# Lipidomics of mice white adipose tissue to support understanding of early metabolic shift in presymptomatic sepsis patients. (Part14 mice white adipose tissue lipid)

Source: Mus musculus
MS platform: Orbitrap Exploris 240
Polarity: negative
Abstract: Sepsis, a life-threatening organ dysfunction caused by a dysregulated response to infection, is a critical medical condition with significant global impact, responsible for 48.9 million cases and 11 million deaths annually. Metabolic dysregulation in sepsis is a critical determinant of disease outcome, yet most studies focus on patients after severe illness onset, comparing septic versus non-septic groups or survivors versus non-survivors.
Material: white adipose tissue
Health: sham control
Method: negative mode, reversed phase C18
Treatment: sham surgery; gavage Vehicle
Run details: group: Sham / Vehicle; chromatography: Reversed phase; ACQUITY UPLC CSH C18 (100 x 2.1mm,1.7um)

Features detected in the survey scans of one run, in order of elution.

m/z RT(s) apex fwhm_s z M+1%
742.343 680 9.8e5 11 1 43
674.513 680 6.7e5 11 1 39
682.299 680 4.5e5 13 1 42
733.447 680 3.9e5 11 1 48
755.321 680 1.7e5 11 - -
729.473 681 2.6e5 11 1 42
661.486 682 8.5e5 11 1 38
660.489 682 1.9e5 11 - -
686.294 682 1.6e5 12 1 32
616.507 682 2.7e5 10 1 36
626.536 683 5.4e5 11 1 46
861.183 683 2.2e5 11 - -
1006.105 683 1.9e5 9 1 85
815.178 684 1.9e5 10 1 82
977.152 684 2.2e5 9 1 73
747.136 684 2.1e5 11 - -
862.184 684 2.0e5 9 1 81
996.077 685 3.2e5 9 1 85
871.653 685 1.9e5 12 1 56
988.046 686 2.0e5 9 1 76
986.048 686 1.6e5 8 1 87
752.559 691 4.1e5 12 1 45
658.299 691 3.9e5 11 1 40
742.539 693 6.8e5 12 1 48
768.359 694 2.3e5 18 - -
760.327 695 3.7e5 30 - -
758.330 698 4.0e5 30 1 45
512.166 698 1.9e5 152 - -
898.472 699 3.0e5 13 1 52
761.329 699 1.7e5 31 - -
768.515 700 7.7e5 13 1 45
830.486 700 4.8e5 13 - -
836.502 700 2.5e5 13 1 52
504.135 701 2.0e5 114 1 32
502.138 701 3.1e5 151 - -
831.489 702 2.2e5 12 - -
792.554 703 2.3e5 12 1 53
730.539 703 3.7e5 12 1 42
768.555 705 5.6e5 11 1 48
692.327 705 1.7e5 17 - -
684.294 707 3.5e5 18 - -
953.121 707 2.2e5 20 1 78
255.822 708 2.6e5 110 - -
1025.161 709 1.2e6 20 1 95
1116.211 713 2.5e5 11 1 92
1071.167 713 1.6e5 22 1 107
882.622 714 2.9e5 13 1 57
1115.211 714 2.0e5 12 - -
818.531 715 1.8e5 13 1 48
734.330 715 2.6e5 9 1 44
221.842 716 6.6e5 153 - -
205.840 716 5.6e5 113 - -
257.819 716 2.4e5 112 - -
219.845 717 9.8e5 152 - -
726.544 721 1.1e6 15 1 48
215.868 721 6.0e5 150 - -
217.866 721 4.7e5 113 - -
229.921 721 3.9e5 112 - -
803.628 721 3.1e5 14 - -
776.559 723 2.4e5 13 1 59
1100.089 724 2.2e5 10 1 89
969.190 724 2.2e5 18 - -
965.194 724 7.7e5 15 1 85
1079.187 724 5.9e5 11 1 91
1028.190 724 4.2e5 5 1 95
1003.170 724 3.3e5 10 1 68
893.155 725 5.6e5 12 1 85
1001.171 725 2.9e5 10 1 93
708.314 726 2.3e5 20 - -
875.144 726 2.3e5 15 1 77
764.559 726 1.6e5 15 1 58
710.310 726 2.0e5 22 - -
806.591 727 9.6e5 14 1 49
288.936 727 2.3e5 205 - -
235.926 728 1.2e6 3 - -
239.949 728 7.5e5 5 - -
225.897 728 7.4e5 4 - -
352.853 728 4.8e5 3 - -
231.932 728 3.7e5 3 - -
1110.117 728 2.6e5 10 1 89
205.988 728 2.5e5 3 - -
241.946 728 2.4e5 4 - -
227.894 728 2.4e5 3 - -
693.331 728 2.2e5 12 - -
1124.169 728 2.1e5 3 1 96
1127.170 728 1.9e5 10 - -
804.576 728 1.7e5 3 1 51
682.298 730 1.1e6 12 1 37
686.292 730 3.4e5 12 1 38
694.324 730 3.0e5 11 - -
1025.161 731 1.2e6 11 1 94
692.327 731 5.0e5 12 - -
611.470 731 3.5e5 11 1 41
1115.211 735 2.0e5 12 1 112
1161.217 735 1.7e5 11 1 100
758.329 744 3.1e5 11 - -
708.314 744 3.0e5 11 1 45
760.326 746 3.0e5 11 1 41
855.659 747 7.1e5 12 - -
768.358 747 1.8e5 13 - -
